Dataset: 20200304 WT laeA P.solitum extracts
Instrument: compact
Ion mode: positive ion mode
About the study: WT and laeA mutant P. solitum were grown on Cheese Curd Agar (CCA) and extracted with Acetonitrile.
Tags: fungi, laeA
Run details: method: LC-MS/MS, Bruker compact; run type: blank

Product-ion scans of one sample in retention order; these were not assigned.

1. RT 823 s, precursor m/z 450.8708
97.0975, 35; 121.0987, 42; 126.0947, 52; 140.1074, 42; 184.0244, 31; 196.0398, 45; 282.2815, 88; 304.2549, 37; 305.8881, 32; 308.2269, 80; 308.7404, 295; 309.2357, 999; 309.7359, 458; 310.2389, 119; 310.7337, 49; 324.7562, 45; 325.2506, 55; 336.1979, 34; 339.2060, 228; 339.2419, 48; 340.2026, 89; 340.2548, 38; 340.3798, 33; 341.2018, 117; 342.2002, 34; 354.2112, 67; 449.2941, 537; 449.3604, 917

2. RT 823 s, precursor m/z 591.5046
161.0589, 29; 184.0276, 23; 224.2114, 22; 282.2762, 148; 306.2654, 35; 308.2361, 41; 308.7385, 336; 309.2377, 999; 309.7374, 392; 309.7829, 44; 310.2362, 54; 310.7292, 37; 324.7454, 28; 325.2400, 21; 338.2061, 49; 339.2051, 149; 340.2093, 91; 341.2095, 57; 342.2014, 26; 449.3745, 101; 449.8724, 133; 449.9191, 57; 450.3749, 89; 450.8699, 60; 451.4002, 34; 451.8900, 29; 589.3844, 30; 589.4409, 92

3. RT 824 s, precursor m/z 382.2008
127.9797, 833; 141.9949, 362; 145.9933, 622; 153.0201, 468; 160.0071, 373; 168.0090, 524; 169.0023, 343; 170.0114, 641; 173.9986, 565; 182.0201, 452; 184.0025, 811; 184.0235, 637; 184.0522, 713; 186.0155, 324; 188.0221, 999; 196.0444, 675; 198.0178, 505; 210.0475, 377; 221.0747, 362; 331.1851, 479; 333.1982, 400; 334.1939, 584; 335.2000, 731; 352.1894, 437; 352.2273, 494; 353.2031, 728; 354.2050, 769; 355.2097, 471

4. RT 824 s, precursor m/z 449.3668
95.0863, 236; 111.0811, 337; 127.9811, 246; 133.0861, 337; 168.1151, 236; 174.0080, 285; 183.9921, 236; 197.0189, 246; 212.1960, 271; 224.0802, 288; 228.0657, 222; 247.2345, 340; 265.2482, 233; 300.7584, 229; 308.7346, 666; 309.2429, 850; 309.7380, 357; 324.7575, 253; 337.2016, 309; 339.2030, 999; 340.2121, 233; 341.2054, 302; 351.1989, 257; 352.1905, 357; 353.2080, 291; 354.2031, 451; 354.2587, 229; 447.2833, 288

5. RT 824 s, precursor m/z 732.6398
126.0946, 73; 281.2640, 120; 282.2809, 616; 283.2832, 206; 304.2576, 217; 308.2362, 83; 308.7387, 232; 309.2367, 525; 309.7384, 150; 310.2483, 122; 325.2502, 77; 338.1974, 141; 339.2068, 260; 340.1960, 91; 448.9029, 149; 449.3687, 605; 449.8689, 999; 450.3745, 486; 450.8752, 411; 450.9356, 80; 451.3739, 403; 451.8649, 195; 451.8988, 131; 451.9254, 121; 452.3794, 238; 452.8747, 73; 619.4510, 83; 619.4958, 107

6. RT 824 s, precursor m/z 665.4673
117.0886, 124; 170.0143, 295; 184.0235, 698; 185.0507, 149; 186.0239, 253; 188.0197, 244; 198.0375, 333; 200.0365, 261; 202.0406, 137; 212.0623, 236; 237.1265, 121; 296.1481, 247; 312.2939, 127; 335.1920, 261; 336.1991, 530; 337.2004, 383; 338.1969, 532; 339.2003, 208; 340.1914, 211; 342.1767, 127; 353.2099, 598; 354.2100, 999; 355.2164, 301; 381.2117, 408; 381.2499, 149; 382.2014, 871; 383.2207, 163; 663.5131, 131

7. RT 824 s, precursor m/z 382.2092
100.0755, 307; 127.9766, 447; 141.9968, 758; 145.9944, 433; 153.9977, 296; 155.9964, 653; 157.0287, 310; 157.9858, 335; 158.0077, 278; 168.0101, 941; 170.0110, 855; 172.0089, 606; 174.0094, 592; 175.0057, 270; 182.0226, 999; 184.0201, 822; 188.0209, 548; 200.0099, 314; 209.0795, 328; 333.1992, 339; 334.1779, 335; 335.2003, 447; 336.1957, 382; 336.2337, 400; 351.1947, 538; 352.1853, 343; 353.2135, 844; 354.2143, 274

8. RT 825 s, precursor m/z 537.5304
100.0816, 52; 111.0745, 53; 114.0929, 78; 135.1290, 52; 149.1339, 91; 156.1424, 54; 170.1572, 67; 181.1906, 57; 185.0413, 54; 198.2127, 71; 210.9077, 63; 226.2481, 58; 247.2350, 172; 247.2857, 57; 254.2468, 78; 255.2424, 78; 256.2609, 999; 257.2671, 168; 258.0105, 65; 258.2608, 85; 262.0491, 68; 265.2475, 129; 282.2791, 425; 283.2807, 235; 311.3047, 162; 312.2776, 55; 352.8826, 71; 408.7801, 54

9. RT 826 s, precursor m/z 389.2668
95.0902, 82; 97.0064, 82; 113.0562, 77; 134.9827, 85; 135.0732, 78; 149.0235, 999; 149.1321, 81; 175.0066, 91; 177.0188, 102; 187.9926, 72; 188.0176, 89; 200.0096, 74; 202.0106, 77; 205.1229, 72; 212.0336, 79; 225.0517, 75; 228.0489, 109; 228.1874, 74; 247.2473, 97; 256.2645, 132; 276.8923, 105; 300.2802, 72; 315.1969, 78; 330.2291, 71; 344.2022, 82; 370.2649, 84; 387.2424, 74; 387.3840, 102

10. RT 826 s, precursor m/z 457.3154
148.9900, 318; 158.0144, 312; 164.0830, 401; 167.1022, 560; 170.0055, 999; 170.1189, 413; 170.9955, 388; 179.0961, 331; 183.0951, 337; 186.0232, 350; 193.1694, 312; 197.1307, 401; 198.9685, 312; 204.1854, 375; 206.1586, 337; 210.0285, 318; 252.1384, 363; 282.2812, 401; 294.2581, 356; 302.2899, 382; 311.7784, 363; 316.2148, 484; 335.2273, 522; 339.8088, 465; 350.9852, 350; 353.2088, 337; 359.2565, 337; 397.3136, 318

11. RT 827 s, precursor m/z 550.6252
97.0664, 18; 97.1007, 17; 106.0644, 17; 114.0922, 25; 149.1351, 17; 167.1443, 19; 170.1628, 18; 174.1590, 17; 183.9941, 18; 211.0148, 17; 217.0154, 22; 265.2534, 22; 268.2690, 17; 270.2788, 122; 271.3154, 18; 282.2744, 37; 284.3097, 21; 285.0729, 19; 297.9917, 17; 298.3685, 28; 301.1639, 19; 303.0396, 19; 308.1203, 18; 311.2188, 20; 395.4678, 18; 533.6902, 23; 548.3697, 23; 550.6315, 999

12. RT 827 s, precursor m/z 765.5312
147.0528, 62; 183.9788, 42; 247.1880, 43; 251.9197, 43; 280.2516, 43; 282.2877, 50; 282.8776, 44; 339.2323, 47; 341.2285, 88; 345.1311, 44; 345.1598, 46; 345.6919, 47; 354.2051, 61; 361.3036, 45; 416.0335, 46; 428.2790, 50; 428.9652, 42; 442.7710, 50; 445.0409, 47; 475.8080, 45; 481.2480, 43; 521.3269, 44; 580.1835, 44; 581.3107, 48; 650.0715, 55; 656.9106, 58; 732.0044, 48; 765.5323, 999

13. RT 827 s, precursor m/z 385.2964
111.0438, 36; 116.0557, 85; 122.0612, 51; 147.9896, 62; 150.9818, 36; 155.9989, 42; 160.0007, 37; 170.0075, 131; 172.0153, 68; 174.0076, 61; 176.0013, 63; 180.9997, 35; 181.0246, 36; 184.0010, 176; 184.0320, 86; 186.0031, 45; 188.0352, 51; 190.0123, 39; 198.0189, 36; 198.0375, 73; 200.0093, 37; 202.0367, 67; 238.0879, 46; 294.3141, 68; 344.2175, 51; 355.2057, 42; 383.2746, 35; 385.2909, 999

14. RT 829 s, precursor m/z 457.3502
100.0740, 31; 140.0737, 33; 172.0096, 56; 174.0169, 39; 184.0002, 47; 212.0259, 40; 212.0631, 48; 215.1167, 32; 218.1335, 43; 221.0453, 33; 227.1935, 36; 239.9542, 33; 240.0507, 32; 246.9163, 46; 256.2635, 37; 269.1508, 37; 278.1100, 36; 280.0003, 48; 280.0784, 33; 313.1961, 41; 324.0111, 33; 340.1966, 39; 345.1055, 53; 353.0785, 36; 394.8951, 36; 402.2509, 36; 455.3463, 55; 457.3463, 999

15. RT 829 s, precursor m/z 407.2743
109.0990, 207; 119.0831, 85; 122.0664, 71; 125.1314, 97; 127.1103, 153; 129.1267, 85; 143.0026, 77; 149.0231, 512; 168.0270, 77; 178.0246, 74; 182.0463, 147; 196.1437, 91; 204.0669, 81; 205.0077, 78; 206.0733, 143; 219.0081, 78; 224.1595, 93; 254.8692, 81; 255.1984, 100; 281.1842, 75; 295.1665, 109; 331.1855, 91; 333.2285, 78; 338.2226, 174; 341.2072, 75; 356.2295, 84; 366.3143, 74; 405.2559, 999

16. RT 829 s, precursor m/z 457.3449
101.0759, 32; 105.0337, 29; 133.0894, 31; 143.1355, 30; 147.1126, 30; 158.0164, 28; 158.9965, 29; 160.0058, 47; 162.0062, 39; 165.0878, 59; 167.0503, 32; 167.1626, 42; 174.1242, 32; 181.0309, 28; 185.9055, 32; 203.0345, 31; 213.1610, 60; 257.2753, 37; 261.0569, 30; 310.0018, 32; 311.2855, 36; 313.2027, 34; 350.1822, 28; 360.0291, 30; 420.1338, 40; 424.3234, 32; 435.3003, 30; 457.3490, 999

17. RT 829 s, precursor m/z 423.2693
109.1009, 88; 127.1105, 167; 149.0201, 79; 155.0023, 43; 167.1033, 40; 170.0069, 68; 181.0116, 999; 182.0134, 109; 183.0152, 47; 183.9988, 69; 184.0228, 74; 186.0222, 48; 188.0234, 49; 198.0376, 41; 199.0303, 60; 202.0350, 42; 209.1203, 38; 212.0603, 53; 237.1186, 68; 256.0930, 43; 281.1379, 53; 301.1469, 58; 315.1178, 43; 315.1526, 38; 336.2007, 51; 339.1920, 41; 354.2084, 92; 421.2790, 44

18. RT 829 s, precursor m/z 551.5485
125.1330, 49; 157.1272, 67; 173.0944, 67; 231.2090, 73; 245.2264, 54; 265.2495, 152; 268.2537, 87; 270.2781, 999; 270.3288, 107; 271.2755, 109; 271.2946, 111; 282.2799, 988; 283.1821, 49; 283.2814, 209; 288.2833, 59; 302.2570, 56; 302.3280, 57; 366.2675, 60; 384.8034, 49; 423.1904, 59; 428.0353, 52; 430.6541, 63; 465.1435, 58; 476.2285, 51; 484.1192, 59; 513.1607, 89; 530.3262, 50; 549.3721, 99

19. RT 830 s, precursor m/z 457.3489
121.1050, 24; 139.0739, 25; 157.0061, 20; 161.0238, 21; 171.0054, 28; 176.1046, 27; 181.9546, 33; 185.0252, 28; 198.0612, 20; 226.0788, 32; 245.9414, 25; 247.1991, 21; 283.2744, 31; 292.1344, 21; 293.0773, 24; 294.2970, 21; 313.2057, 54; 325.0007, 22; 325.0362, 26; 344.1940, 23; 353.1184, 24; 354.2436, 23; 355.1897, 23; 369.2769, 21; 370.1519, 21; 377.3004, 21; 419.3695, 22; 457.3501, 999

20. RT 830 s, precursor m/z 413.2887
107.0921, 339; 109.1057, 352; 119.0839, 817; 125.1281, 320; 132.1002, 320; 135.0983, 396; 184.0318, 584; 187.0387, 471; 189.1769, 333; 192.0202, 339; 193.0749, 333; 195.0337, 327; 198.0217, 358; 201.9987, 339; 244.8800, 333; 309.1201, 459; 323.1950, 427; 340.9779, 327; 353.2123, 823; 366.4006, 346; 371.1769, 477; 371.2561, 364; 372.1639, 999; 372.3025, 433; 373.1665, 402; 373.1907, 339; 374.1718, 408; 396.4182, 823

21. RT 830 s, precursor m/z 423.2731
109.1034, 77; 127.1111, 871; 128.1149, 145; 133.0850, 42; 149.0227, 243; 150.0237, 41; 167.0116, 45; 167.1013, 56; 168.0159, 44; 170.0089, 49; 171.0045, 93; 174.0051, 47; 181.0108, 999; 182.0143, 79; 182.0372, 44; 184.0288, 54; 189.0193, 95; 189.0411, 86; 198.0234, 66; 199.0651, 40; 301.1370, 155; 301.1555, 123; 335.2249, 41; 338.2388, 47; 353.2079, 66; 354.2037, 107; 354.2339, 61; 355.2214, 45

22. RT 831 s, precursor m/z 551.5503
109.1040, 79; 114.0569, 61; 127.1110, 271; 133.0967, 57; 135.1141, 93; 151.1469, 82; 153.1331, 60; 154.0210, 56; 158.0949, 58; 163.1512, 63; 170.1528, 60; 199.1325, 79; 212.0804, 63; 247.2392, 109; 252.1749, 56; 265.2564, 112; 270.2756, 999; 271.2748, 148; 282.2769, 413; 283.2898, 56; 298.3454, 90; 304.2729, 72; 321.1836, 71; 335.1833, 63; 345.0338, 56; 356.7297, 57; 429.7490, 56; 549.3845, 70

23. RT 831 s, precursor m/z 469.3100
116.0506, 38; 125.0519, 24; 127.1166, 39; 149.0130, 30; 165.0249, 24; 177.1077, 24; 184.0316, 24; 186.1153, 24; 207.0378, 29; 212.0517, 31; 215.0591, 23; 241.0805, 25; 250.0858, 29; 251.0943, 28; 260.1740, 27; 268.1210, 25; 301.1345, 22; 308.7370, 31; 309.8169, 34; 313.0160, 24; 314.2802, 24; 334.2046, 30; 339.2140, 56; 354.2028, 74; 363.1046, 23; 427.2867, 31; 467.3650, 64; 469.3095, 999

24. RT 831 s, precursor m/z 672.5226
97.0974, 153; 99.0767, 163; 99.1171, 206; 108.0831, 119; 111.1175, 157; 113.1340, 134; 117.0901, 271; 118.0998, 172; 127.1061, 210; 131.0699, 199; 133.0862, 999; 141.1685, 157; 163.9409, 153; 175.1346, 121; 177.1125, 782; 178.1148, 125; 187.0523, 125; 197.2337, 163; 270.3169, 148; 285.2731, 125; 313.2708, 129; 328.1982, 117; 360.2582, 125; 427.2659, 250; 461.3004, 127; 669.4174, 454; 670.4190, 238; 670.4514, 244

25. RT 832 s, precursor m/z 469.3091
111.1219, 27; 121.1053, 28; 126.0557, 26; 127.1104, 64; 128.1088, 31; 133.0827, 73; 145.9873, 26; 162.9947, 30; 167.0962, 29; 170.1353, 42; 172.1086, 28; 181.1799, 29; 185.1444, 27; 194.0128, 30; 213.1263, 52; 222.0716, 26; 255.0922, 36; 301.1613, 37; 309.7235, 33; 317.0627, 30; 335.1993, 36; 339.2002, 58; 389.0192, 27; 395.7454, 27; 399.2362, 43; 404.1386, 32; 467.3675, 41; 469.3145, 999

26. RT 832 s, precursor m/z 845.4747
127.1133, 16; 189.0135, 21; 301.1428, 148; 302.1461, 20; 315.1093, 13; 427.2441, 999; 428.2502, 254; 429.2519, 33; 441.2231, 91; 442.2232, 34; 443.2189, 209; 444.2223, 36; 445.2267, 14

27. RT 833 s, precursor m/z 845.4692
127.1107, 18; 147.1275, 15; 170.9985, 21; 301.1405, 159; 302.1517, 26; 345.2259, 11; 427.2419, 999; 428.2492, 195; 429.2471, 39; 438.2018, 26; 439.4238, 10; 441.2243, 86; 442.2329, 36; 443.2227, 152; 444.2223, 35; 444.3005, 14; 445.2190, 22; 456.3631, 14; 490.2932, 11; 512.3168, 10; 553.2568, 15

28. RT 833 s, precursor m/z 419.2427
100.0713, 26; 111.0825, 24; 112.0450, 27; 113.1251, 29; 118.9707, 26; 123.1241, 26; 127.1109, 999; 128.1213, 47; 141.0962, 79; 149.0251, 493; 150.0211, 49; 176.0008, 62; 177.0015, 33; 186.0290, 23; 200.0357, 47; 209.1623, 24; 214.1549, 26; 230.9494, 25; 252.0205, 25; 266.0841, 28; 277.1572, 25; 299.1588, 30; 336.2007, 27; 353.2277, 44; 389.2149, 24; 398.4381, 33; 417.2776, 52; 417.4644, 34

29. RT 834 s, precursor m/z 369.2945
98.1002, 121; 107.0851, 137; 109.1072, 144; 116.1044, 128; 121.0767, 147; 126.0889, 121; 127.0701, 114; 127.9783, 172; 137.0897, 126; 144.9795, 144; 167.9833, 140; 172.0195, 128; 176.0022, 121; 184.0259, 133; 194.0222, 116; 198.0739, 119; 203.1905, 144; 220.8751, 116; 223.0982, 128; 225.0690, 130; 232.0864, 196; 281.0713, 121; 307.1942, 128; 308.3075, 123; 324.3237, 999; 325.3389, 214; 326.3182, 137; 339.2037, 338

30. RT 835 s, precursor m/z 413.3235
95.0908, 26; 95.1076, 22; 97.1028, 29; 109.0969, 20; 114.9831, 20; 119.0839, 46; 120.0838, 21; 123.1161, 18; 142.0013, 19; 159.9921, 18; 170.0018, 17; 175.9653, 19; 184.0218, 35; 188.0413, 21; 238.0760, 33; 271.8785, 25; 311.2931, 30; 366.4103, 89; 366.4396, 58; 367.4087, 27; 368.3111, 18; 371.2312, 20; 372.1954, 18; 378.4110, 77; 396.4173, 139; 397.4185, 43; 397.4776, 22; 413.3220, 999

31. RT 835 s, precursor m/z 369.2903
95.0844, 105; 113.1052, 126; 119.0832, 134; 121.1132, 101; 151.1202, 109; 153.0284, 105; 159.0039, 126; 160.9852, 103; 174.0273, 113; 179.1146, 138; 185.0286, 165; 195.0238, 109; 203.1441, 109; 205.8506, 146; 210.8965, 113; 212.0677, 115; 221.0724, 150; 221.2010, 105; 240.8418, 105; 265.2573, 124; 265.9067, 105; 267.2789, 103; 269.7896, 140; 281.3281, 103; 324.3229, 999; 325.3281, 321; 336.2022, 120; 339.2051, 231

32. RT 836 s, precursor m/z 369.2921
99.1153, 109; 99.9825, 139; 100.0715, 130; 111.0772, 115; 112.9676, 107; 114.1117, 124; 125.0940, 111; 143.0666, 111; 171.1050, 145; 177.1282, 128; 179.1479, 105; 183.9998, 196; 184.0235, 139; 185.0120, 158; 189.0288, 132; 198.0359, 143; 208.0331, 105; 210.9321, 105; 219.9409, 105; 236.1536, 111; 243.0944, 188; 283.2648, 152; 324.3230, 999; 325.3249, 295; 339.1964, 207; 340.2082, 162; 367.2898, 158; 369.2895, 912

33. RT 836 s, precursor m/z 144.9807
103.0404, 52; 103.9573, 246; 104.9551, 36; 105.9525, 283; 107.9490, 34; 118.9746, 44; 120.9557, 23; 121.9648, 999; 122.9811, 45; 123.9656, 348; 124.0093, 29; 124.9662, 51; 126.9700, 29; 128.9626, 45; 131.8546, 26; 131.9042, 23; 131.9644, 733; 132.1321, 26; 133.9561, 201; 135.9803, 22; 137.9777, 31; 140.9481, 44

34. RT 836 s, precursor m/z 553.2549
101.0634, 57; 129.9847, 54; 133.0868, 66; 186.9996, 41; 224.0568, 41; 243.0262, 40; 257.0977, 41; 264.2722, 46; 265.2581, 41; 269.2648, 43; 270.2807, 111; 282.2868, 51; 283.2970, 51; 310.0919, 44; 328.9985, 43; 349.4041, 41; 349.9617, 40; 355.2020, 43; 358.1146, 49; 371.2442, 41; 374.1776, 46; 419.1826, 65; 419.2373, 52; 550.6281, 999; 551.3594, 76; 551.3947, 84; 551.6303, 879; 553.2545, 639

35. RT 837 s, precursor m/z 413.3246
97.9677, 27; 109.0988, 31; 119.0864, 33; 121.0654, 51; 125.1303, 35; 158.0117, 43; 167.0352, 28; 173.0221, 25; 184.0251, 34; 185.8807, 20; 186.0388, 24; 198.0139, 35; 297.2625, 22; 312.3375, 19; 335.2049, 34; 349.3540, 20; 353.2205, 19; 366.3950, 42; 367.4112, 29; 371.2073, 43; 372.1828, 23; 374.1808, 27; 378.4072, 24; 389.2022, 21; 396.4171, 189; 397.4332, 45; 398.4519, 19; 413.3221, 999

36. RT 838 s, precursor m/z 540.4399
95.0847, 81; 97.0991, 128; 99.1157, 116; 111.1159, 97; 113.1298, 166; 125.1320, 74; 128.9701, 78; 133.0859, 999; 134.0854, 149; 169.0239, 78; 177.1104, 475; 184.0241, 88; 239.9426, 88; 256.2616, 690; 256.3042, 88; 257.2658, 102; 258.8999, 78; 260.2471, 75; 283.2657, 125; 284.2865, 230; 311.2933, 434; 362.1643, 89; 366.9816, 74; 475.1650, 82; 514.8589, 106; 537.3244, 106; 538.3529, 556; 538.8551, 106

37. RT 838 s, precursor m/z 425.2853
119.0848, 346; 120.0902, 122; 127.1111, 270; 139.1128, 187; 140.9884, 51; 150.0303, 68; 158.0158, 51; 167.0382, 51; 167.1033, 334; 170.0065, 59; 171.0038, 264; 181.0127, 57; 184.0215, 161; 185.1200, 59; 186.0256, 51; 188.0184, 74; 189.0167, 721; 190.9999, 72; 198.0460, 70; 199.0218, 69; 200.0309, 48; 203.1278, 97; 207.0265, 51; 301.1393, 640; 302.1519, 81; 315.1183, 999; 316.1241, 133; 425.2883, 630

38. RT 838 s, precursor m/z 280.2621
95.0855, 999; 96.0851, 86; 97.0651, 661; 97.1019, 940; 99.0788, 52; 100.0751, 722; 100.1119, 51; 105.0701, 91; 107.0855, 523; 109.1009, 432; 110.1025, 56; 111.0805, 473; 111.1167, 174; 114.0900, 411; 114.1301, 51; 121.1002, 374; 123.1168, 150; 125.0955, 170; 128.1070, 115; 133.1041, 59; 135.1168, 206; 139.1113, 84; 149.0225, 94; 149.1333, 123; 153.1254, 67; 167.1409, 50; 240.2658, 171; 264.2682, 57

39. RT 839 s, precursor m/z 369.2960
106.0884, 8; 112.0799, 5; 121.0965, 8; 123.9645, 6; 133.9765, 5; 171.1234, 6; 189.0253, 6; 197.0622, 5; 199.9894, 6; 200.1157, 7; 201.9163, 5; 203.9756, 6; 214.0484, 6; 223.2103, 6; 239.8986, 5; 241.2313, 7; 243.8599, 6; 256.0667, 7; 283.2826, 6; 317.1663, 6; 324.3232, 57; 325.3286, 10; 339.2086, 14; 339.2436, 6; 352.3846, 9; 355.2318, 9; 365.2224, 5; 369.2971, 999

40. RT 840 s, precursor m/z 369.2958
95.0874, 6; 111.0781, 7; 123.1201, 7; 147.1168, 5; 149.0178, 6; 158.0938, 10; 220.9987, 5; 236.8882, 6; 274.1483, 5; 324.3232, 31; 324.3739, 7; 325.3260, 14; 369.2968, 999

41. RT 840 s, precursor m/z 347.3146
95.0935, 24; 97.0999, 17; 101.0626, 19; 117.0549, 15; 118.0141, 20; 118.0751, 30; 132.0830, 122; 133.0826, 21; 135.1097, 18; 137.1115, 15; 142.0831, 16; 144.0814, 48; 156.1444, 15; 157.9772, 15; 158.0943, 28; 159.1052, 28; 169.0905, 26; 174.1268, 999; 175.0372, 28; 175.1294, 104; 175.1635, 15; 175.9651, 15; 190.8712, 18; 220.1199, 16; 225.0622, 18; 230.7923, 16; 242.8559, 15; 254.0792, 16

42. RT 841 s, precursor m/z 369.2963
95.9722, 15; 99.1172, 21; 109.0996, 24; 115.9836, 14; 118.9729, 17; 128.1399, 19; 174.1271, 14; 182.9995, 16; 185.0302, 35; 193.1232, 16; 201.0493, 16; 217.0036, 17; 235.0305, 14; 281.1190, 15; 324.3279, 73; 325.3237, 32; 339.2061, 29; 369.2968, 999

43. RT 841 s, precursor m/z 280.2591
95.0853, 917; 96.0852, 87; 97.0651, 691; 97.1007, 999; 98.0970, 80; 100.0756, 626; 100.1128, 104; 105.0695, 84; 107.0864, 347; 109.1004, 323; 111.0808, 349; 111.1143, 148; 114.0926, 231; 114.1261, 49; 119.0819, 44; 121.1000, 459; 123.1179, 165; 125.0962, 177; 128.1065, 149; 135.1178, 201; 137.1325, 49; 139.1102, 49; 142.1231, 44; 149.0223, 122; 149.1305, 109; 184.2110, 45; 212.2071, 46; 240.2651, 174

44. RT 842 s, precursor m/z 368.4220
113.1349, 6; 133.0743, 6; 134.0657, 7; 150.0223, 7; 153.9975, 5; 160.1241, 6; 169.9787, 6; 174.1201, 5; 181.0896, 5; 184.0177, 10; 197.0824, 5; 205.0195, 5; 211.0752, 7; 213.9217, 6; 217.8763, 7; 227.0407, 8; 251.0879, 5; 257.2256, 5; 273.0222, 6; 282.2979, 5; 324.3241, 24; 325.3199, 16; 326.3347, 5; 352.1905, 8; 368.4232, 999

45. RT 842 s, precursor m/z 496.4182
113.1302, 73; 133.0843, 880; 149.0241, 299; 158.9642, 73; 167.1101, 171; 168.9931, 83; 174.0076, 86; 190.8741, 138; 193.1876, 73; 205.0635, 98; 221.1523, 115; 239.0134, 94; 239.1469, 86; 265.0896, 74; 283.1679, 125; 290.0526, 81; 315.1196, 168; 318.7915, 161; 330.1679, 79; 337.8109, 128; 357.1907, 101; 427.2413, 446; 428.2350, 163; 428.2585, 168; 438.1471, 77; 493.3088, 88; 494.3143, 999; 494.5792, 171

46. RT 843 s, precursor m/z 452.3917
99.1126, 95; 119.0970, 99; 133.0861, 659; 141.0179, 88; 141.1243, 84; 142.9929, 86; 149.1337, 84; 155.0739, 103; 169.0197, 92; 171.0125, 84; 184.8726, 114; 196.1443, 90; 208.0416, 88; 211.0897, 103; 217.8975, 93; 219.0170, 97; 239.1483, 122; 254.2964, 109; 257.1510, 99; 283.0497, 86; 284.0341, 93; 284.9282, 90; 321.2901, 107; 346.7356, 107; 388.2206, 93; 419.3283, 111; 450.2862, 999; 450.3779, 88

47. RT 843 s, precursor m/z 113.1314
94.9438, 169; 97.9525, 119; 98.9612, 999; 99.9637, 221; 100.9566, 839; 101.9469, 897; 102.9428, 149; 102.9589, 77; 103.9438, 269; 106.9393, 119; 107.0111, 152; 110.9449, 125

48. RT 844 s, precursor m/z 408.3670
98.0353, 82; 101.9639, 84; 113.0751, 126; 113.0929, 97; 133.0977, 131; 135.9657, 104; 145.1212, 82; 149.0215, 999; 150.0248, 322; 151.0293, 174; 152.0759, 95; 165.0164, 108; 172.9957, 92; 189.1259, 89; 199.0285, 79; 200.0261, 80; 210.1064, 82; 229.1542, 77; 251.0491, 77; 252.8724, 79; 268.8169, 79; 284.8638, 82; 284.9246, 80; 320.2279, 97; 334.2375, 97; 339.2983, 104; 350.2966, 80; 406.2593, 501

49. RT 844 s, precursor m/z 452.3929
98.0704, 119; 99.0734, 153; 99.1130, 155; 107.0849, 142; 127.9864, 122; 133.0842, 577; 134.0875, 147; 148.0392, 119; 157.0915, 125; 167.8629, 125; 177.1019, 158; 214.8897, 144; 215.1979, 136; 216.0706, 153; 226.0417, 125; 254.9892, 133; 274.8953, 150; 275.8448, 128; 278.7931, 122; 280.0415, 150; 293.0854, 155; 296.7591, 122; 307.7868, 130; 316.9706, 133; 317.8976, 136; 319.7721, 139; 449.2753, 130; 450.2827, 999

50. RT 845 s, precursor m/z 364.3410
98.0741, 732; 99.0752, 591; 105.0416, 591; 112.0433, 999; 114.0930, 718; 119.0829, 563; 123.1186, 563; 124.0278, 732; 125.9585, 577; 133.0706, 689; 136.1151, 689; 149.0205, 605; 169.0165, 732; 179.0308, 647; 185.1127, 633; 197.1194, 718; 207.8989, 577; 208.9115, 676; 210.1532, 605; 235.9325, 830; 235.9704, 633; 243.0362, 774; 243.1530, 605; 321.2450, 591; 322.2753, 577; 338.7778, 633; 349.2502, 676; 357.2065, 689

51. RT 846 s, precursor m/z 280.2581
95.0851, 999; 96.0855, 58; 97.0646, 433; 97.1009, 729; 98.0701, 43; 100.0768, 690; 100.1107, 86; 105.0693, 95; 107.0851, 450; 109.1001, 297; 110.0976, 53; 111.0794, 372; 111.1168, 171; 114.0904, 249; 114.1286, 74; 119.0870, 44; 121.1021, 346; 123.1144, 68; 125.0963, 122; 128.1049, 102; 133.1008, 47; 135.1165, 279; 139.1086, 50; 149.0242, 109; 149.1300, 49; 163.1475, 49; 170.1894, 43; 240.2663, 235
